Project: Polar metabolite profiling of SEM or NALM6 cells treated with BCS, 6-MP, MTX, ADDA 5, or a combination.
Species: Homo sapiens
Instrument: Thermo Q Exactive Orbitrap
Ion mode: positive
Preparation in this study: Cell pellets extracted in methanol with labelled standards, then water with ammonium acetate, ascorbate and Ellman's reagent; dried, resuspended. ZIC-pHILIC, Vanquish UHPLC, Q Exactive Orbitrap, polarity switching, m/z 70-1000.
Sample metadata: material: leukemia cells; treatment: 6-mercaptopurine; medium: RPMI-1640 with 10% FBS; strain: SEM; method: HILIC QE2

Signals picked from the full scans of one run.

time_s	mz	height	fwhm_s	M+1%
721	706.082	1.9e5	22	-
721	506.078	1.9e5	19	-
722	126.055	1.0e6	37	-
722	176.103	3.8e5	112	-
722	265.066	2.5e5	13	-
722	203.150	1.4e5	21	-
722	108.044	8.9e4	25	-
724	144.066	8.8e5	39	-
724	388.048	7.2e5	18	15
724	344.059	2.7e5	21	-
724	467.114	2.0e5	67	-
724	190.119	1.7e5	51	-
724	706.225	1.6e5	30	-
724	590.089	1.5e5	15	-
724	259.092	1.1e5	15	-
724	485.124	1.1e5	39	-
724	454.096	1.0e5	10	-
724	505.080	8.8e4	10	-
724	349.059	8.7e4	36	-
727	184.108	3.4e5	105	-
727	617.947	2.2e5	43	-
727	115.039	1.7e5	36	-
727	428.083	1.2e5	25	-
728	263.087	3.3e5	16	-
728	475.083	3.0e5	46	22
728	245.077	2.5e5	13	-
730	262.050	5.5e5	66	-
730	249.072	2.5e5	15	-
730	617.822	1.8e5	40	-
730	603.141	1.2e5	26	-
731	442.073	1.3e5	15	-
733	716.982	2.2e5	17	33
733	635.106	9.6e4	21	-
734	364.051	1.5e5	21	-
736	613.125	8.3e5	23	-
736	523.972	3.6e5	18	20
736	97.029	1.6e5	18	-
736	528.926	1.6e5	18	-
736	528.941	1.5e5	17	-
736	990.915	1.3e5	12	-
736	524.956	1.2e5	15	-
736	97.027	9.7e4	24	-
736	284.060	9.7e4	51	-
736	201.039	9.4e4	14	-
737	444.031	4.0e5	39	-
737	386.080	2.0e5	17	-
737	505.094	1.4e5	27	-
737	621.938	1.1e5	17	-
737	706.511	1.0e5	30	-
740	384.077	5.4e5	36	12
740	320.108	2.7e5	15	-
740	614.128	2.3e5	23	28
740	439.939	1.2e5	18	-
740	264.082	1.0e5	15	-
742	320.061	8.8e5	14	12
742	417.969	2.3e5	18	-
742	401.103	1.3e5	17	-
742	389.032	1.3e5	18	-
743	292.982	2.8e5	15	-
743	245.040	2.6e5	15	-
743	310.008	2.3e5	17	-
743	314.964	1.9e5	17	-
745	176.995	3.2e5	15	-
745	215.016	2.1e5	18	-
745	305.061	1.9e5	15	-
745	337.135	1.8e5	27	-
745	227.030	1.2e5	14	-
745	297.056	1.1e5	17	-
746	356.082	1.3e5	23	-
746	256.030	9.5e4	14	-
751	362.082	7.0e5	15	13
751	606.084	1.6e5	14	-
751	345.056	1.4e5	24	-
751	385.048	9.9e4	15	-
752	153.023	5.2e5	14	-
752	365.031	4.7e5	15	13
752	396.077	1.7e5	36	-
752	387.013	1.5e5	14	-
752	507.055	1.1e5	23	-
754	322.992	1.2e5	24	-
755	546.988	1.3e5	20	-
755	507.962	1.3e5	17	-
755	501.097	9.9e4	18	-
755	527.941	9.8e4	21	-
755	256.045	9.2e4	20	-
757	505.960	7.1e5	18	-
757	461.104	3.5e5	18	19
757	621.192	1.3e5	33	-
758	112.051	1.0e5	32	-
758	364.087	8.8e4	17	-
760	361.040	6.3e5	17	14
761	378.066	1.9e5	29	-
761	335.072	1.7e5	14	-
761	493.094	1.7e5	35	-
761	249.024	1.3e5	15	-
763	383.022	3.5e5	17	16
763	266.050	1.4e5	12	-
763	342.043	1.3e5	15	-
763	640.044	8.8e4	14	-
764	306.093	1.1e6	11	10
764	168.034	5.2e5	14	-
764	319.066	4.2e5	105	-
764	248.040	3.0e5	12	-
764	337.076	2.3e5	96	-
764	398.092	1.8e5	75	-
764	392.082	1.7e5	17	-
764	271.006	1.2e5	14	-
764	370.076	1.1e5	17	-
764	344.049	9.6e4	11	-
766	328.075	7.7e5	12	10
766	263.087	5.6e5	12	-
766	710.077	4.2e5	36	-
766	402.024	3.8e5	15	15
766	828.089	3.4e5	15	-
766	709.647	2.8e5	8	-
766	827.922	2.5e5	15	142
766	621.443	2.3e5	44	-
766	621.317	2.1e5	54	-
766	993.506	1.7e5	24	-
766	621.568	1.2e5	71	-
766	621.694	1.2e5	26	-
766	827.756	1.1e5	15	-
766	458.019	9.6e4	12	-
767	709.934	4.6e5	26	-
767	709.790	3.7e5	17	-
767	828.424	2.5e5	15	-
767	403.061	2.3e5	12	-
767	710.363	2.2e5	29	-
767	189.160	2.0e5	15	-
767	993.907	1.3e5	38	-
767	710.506	1.1e5	29	-
767	425.043	1.1e5	12	-
769	710.220	3.6e5	29	-
769	507.110	1.5e5	35	-
769	369.249	1.5e5	23	-
769	828.758	1.3e5	29	-
769	343.027	1.1e5	23	-
769	345.050	9.2e4	11	-
770	243.965	7.1e5	11	-
770	407.043	5.8e5	17	14
770	359.058	4.1e5	53	-
770	234.077	1.8e5	17	-
770	993.306	1.6e5	23	29
770	284.991	1.5e5	12	-
770	464.941	1.4e5	8	-
770	206.055	1.4e5	17	-
772	424.101	2.7e5	12	17
772	304.023	1.1e5	17	-
773	402.087	4.9e5	32	15
773	480.098	3.6e5	15	20
773	485.053	2.5e5	15	19
773	463.071	2.1e5	18	22
773	993.707	1.3e5	29	-
773	360.054	1.1e5	17	-
775	333.093	6.4e5	14	15
775	321.045	1.8e5	24	-
778	334.076	5.9e5	14	12
778	510.121	9.3e4	12	-
778	712.077	8.7e4	8	-
779	301.055	1.2e5	20	-
781	536.007	1.5e5	24	22
782	133.097	5.9e5	21	6
782	406.059	2.8e5	39	17
782	511.092	1.3e5	23	-
784	116.071	3.7e5	24	-
784	115.087	1.0e5	20	-
787	162.961	1.2e5	32	-
788	339.055	1.7e5	15	-
793	545.965	3.9e5	18	27
793	405.009	1.6e5	15	-
794	401.011	4.9e5	17	16
794	386.071	2.8e5	15	17
794	358.076	1.9e5	17	-
794	153.018	1.9e5	15	-
794	563.977	1.4e5	20	25
794	278.134	1.1e5	27	-
794	299.039	1.1e5	17	-
794	152.057	9.6e4	83	-
794	598.068	9.3e4	14	-
796	380.082	7.8e5	15	11
796	482.114	3.6e5	17	21
796	327.034	2.7e5	17	18
796	586.994	1.7e5	21	27
797	171.029	2.3e5	17	-
797	407.019	1.4e5	17	-
797	341.047	1.3e5	17	-
799	317.050	3.0e5	15	-
799	466.118	1.2e5	18	-
799	988.763	1.1e5	14	-
802	369.053	3.3e5	14	15
802	169.018	2.3e5	14	-
802	286.055	1.5e5	18	-
802	424.990	8.8e4	15	-
804	403.008	4.0e5	15	11
804	144.102	1.6e5	24	-
804	513.120	9.7e4	18	-
805	161.129	2.2e5	21	-
808	520.105	4.9e5	20	19
810	366.066	9.1e5	18	13
810	331.029	2.7e5	17	14
811	371.022	6.6e5	15	13
811	393.003	1.3e5	15	-
811	525.083	1.3e5	21	23
813	348.056	1.4e5	18	-
822	301.055	1.4e5	15	-
827	234.982	1.2e5	14	-
830	621.151	1.4e5	24	23
831	188.176	4.9e5	130	11
834	369.053	1.2e5	17	-
836	347.072	5.7e5	15	15
837	74.096	8.5e5	279	-
837	246.181	5.3e5	20	12
837	441.134	3.1e5	12	21
837	425.139	1.1e5	14	-
839	276.071	9.2e5	14	13
839	366.040	7.4e5	17	13
839	212.055	6.2e5	12	10
839	286.055	6.2e5	14	14
839	258.060	5.0e5	12	12
839	240.050	1.9e5	12	-
839	687.110	1.8e5	11	27
839	385.072	1.3e5	14	-
839	73.902	1.2e5	9	-
839	166.050	1.1e5	14	-
839	555.146	9.0e4	14	-
839	222.040	8.6e4	12	-
840	194.045	8.2e5	14	10
840	203.103	4.1e5	49	11
840	474.085	2.3e5	52	-
840	464.007	2.3e5	17	-
840	388.022	2.0e5	15	-
840	176.034	1.2e5	12	-
840	344.036	1.1e5	12	-
840	407.054	1.1e5	14	-
840	714.474	1.0e5	14	-
842	157.170	1.6e5	102	-
842	714.559	9.0e4	44	98
845	403.048	1.6e5	20	-
848	714.725	1.7e5	17	-
848	714.809	9.1e4	15	-
849	130.086	1.1e6	22	7
849	147.113	1.1e6	22	6
849	714.642	1.2e5	15	-
849	84.081	1.1e5	18	-
851	154.124	1.7e5	18	-
851	90.095	1.3e5	22	-
853	199.091	1.4e5	20	-
853	136.100	9.5e4	23	-
854	101.071	8.2e5	38	-
854	177.109	1.6e5	20	-
857	507.055	1.4e5	20	18
869	371.021	1.5e5	20	-
871	349.040	1.0e5	28	-
873	366.066	2.0e5	21	16
874	70.065	1.9e5	9	-
876	102.055	5.9e5	8	-
877	158.092	9.8e5	9	-
879	101.071	6.8e5	11	-
879	175.131	9.0e4	18	-
880	175.111	3.9e5	26	-
880	119.086	2.9e5	9	-
880	205.086	8.9e4	418	-
882	157.109	1.3e5	27	-
882	185.135	1.1e5	8	-
883	158.092	1.1e6	18	6
883	219.083	4.9e5	23	-
883	175.127	4.6e5	24	-
883	116.071	2.7e5	30	-
883	175.109	1.8e5	26	-
883	229.091	1.5e5	21	-
883	75.075	9.5e4	14	-
885	70.065	3.1e5	20	-
885	184.130	3.1e5	24	-
885	179.090	1.7e5	21	-
885	709.790	1.4e5	14	-
885	428.036	1.2e5	20	-
885	219.109	9.7e4	23	-
886	197.101	9.7e5	23	7
886	130.098	7.7e5	26	-
886	253.096	1.1e5	21	-
888	176.116	8.5e5	27	7
888	184.124	7.7e5	26	-
888	207.109	3.3e5	21	-
888	167.104	2.9e5	26	-
888	138.105	2.5e5	26	-
888	185.136	1.4e5	20	-
888	187.131	9.1e4	27	-
889	175.113	3.8e5	26	-
889	185.119	1.5e5	32	-
889	238.115	1.2e5	23	-
889	317.049	9.6e4	24	-
889	75.076	8.7e4	14	-
891	102.055	5.9e5	14	-
891	185.120	1.3e5	17	-
895	101.071	8.5e5	74	6
895	521.064	4.4e5	20	20
895	543.047	1.4e5	18	47
895	185.136	1.1e5	12	-
911	102.055	6.0e5	305	-
912	159.077	1.3e5	40	-
928	218.186	1.3e5	115	-
940	409.072	9.6e4	17	-
951	456.938	4.0e5	22	17
951	430.000	2.8e5	20	15
953	434.956	2.5e5	22	16
954	554.905	1.1e5	22	-
960	89.071	1.2e5	149	-
960	230.027	9.4e4	129	-
970	207.098	1.3e5	36	-
971	88.076	7.7e5	276	-
979	339.264	1.2e5	102	-
980	172.133	1.5e5	478	-
982	277.199	2.1e5	539	-
984	236.124	3.7e5	31	12
984	206.114	1.8e5	33	-
985	798.998	1.5e5	26	37
998	276.195	1.1e6	523	-
1013	171.138	8.5e5	56	-
1013	177.106	1.9e5	33	-
1018	74.096	1.0e6	235	-
1019	139.018	1.1e5	336	-
1029	177.087	1.8e5	34	-
1039	421.000	9.1e4	20	-
1044	164.103	2.7e5	70	-
1044	145.061	8.9e4	45	-
1077	142.939	2.0e5	208	-
1078	135.077	2.2e5	33	-
1078	374.903	1.6e5	138	-
1078	297.960	1.0e5	152	-
1081	296.926	1.6e5	93	-
1084	143.040	1.8e5	217	-
1084	105.066	9.5e4	36	-
1094	440.943	1.1e5	29	16
1097	164.921	6.4e5	141	-
1098	144.928	3.2e5	62	-
1098	164.930	1.5e5	129	-
1100	186.944	3.5e5	48	-
1100	202.922	1.5e5	47	-
1100	186.912	1.3e5	19	-
1100	218.949	9.7e4	50	-
1100	268.893	9.6e4	19	-
1102	204.913	3.0e5	26	-
1102	292.908	2.3e5	11	-
1102	226.936	2.1e5	19	14
1102	270.884	1.9e5	12	-
1102	250.891	1.0e5	14	-
1102	308.885	8.8e4	11	-
1103	310.877	2.5e5	11	-
1103	376.848	1.8e5	9	-
1103	358.880	1.6e5	9	-
1103	416.841	1.4e5	9	-
1103	464.844	1.4e5	9	-
1103	398.872	1.2e5	9	-
1103	290.884	1.0e5	11	-
1103	570.809	9.9e4	8	-
1103	356.855	8.7e4	8	-
1111	171.138	9.7e5	156	14
1111	139.123	2.4e5	303	-
1112	137.071	9.4e4	227	-
1114	180.964	1.5e5	18	-
1115	84.963	2.9e5	7	-
1115	89.060	1.4e5	4	-
1117	119.086	5.0e5	316	-
1117	163.112	1.4e5	357	-
1117	159.168	1.0e5	9	-
1118	128.945	8.4e5	26	-
1118	128.963	6.7e5	31	-
1118	750.300	2.4e5	6	-
1118	111.092	1.8e5	325	-
1119	625.802	3.1e5	7	-
1119	302.905	3.0e5	26	-
1119	610.767	2.1e5	31	-
1119	70.753	1.8e5	20	-
1119	75.200	1.7e5	17	-
1119	186.912	1.2e5	12	-
1121	158.165	7.4e5	96	-
1121	677.812	5.2e5	22	-
1121	84.963	5.1e5	6	-
1121	294.873	3.8e5	26	-
1121	919.737	2.8e5	16	-
1121	358.880	2.5e5	7	-
1121	72.081	1.4e5	62	-
1121	200.184	1.3e5	500	-
1122	292.876	9.4e5	33	-
1122	583.810	9.1e5	20	-
1122	685.828	8.6e5	25	-
1122	234.908	8.2e5	10	-
1122	332.868	7.4e5	26	-
1122	739.813	5.6e5	17	-
1122	393.863	4.1e5	12	-
1122	128.938	3.9e5	10	-
1122	356.913	3.6e5	28	-
1122	758.818	3.5e5	26	-
1122	888.739	3.5e5	25	-
1122	297.921	3.2e5	16	-
1122	656.830	2.7e5	20	-
1122	718.831	2.7e5	15	-
1122	728.320	2.1e5	19	-
1122	862.809	2.1e5	31	-
1122	929.759	2.0e5	20	-
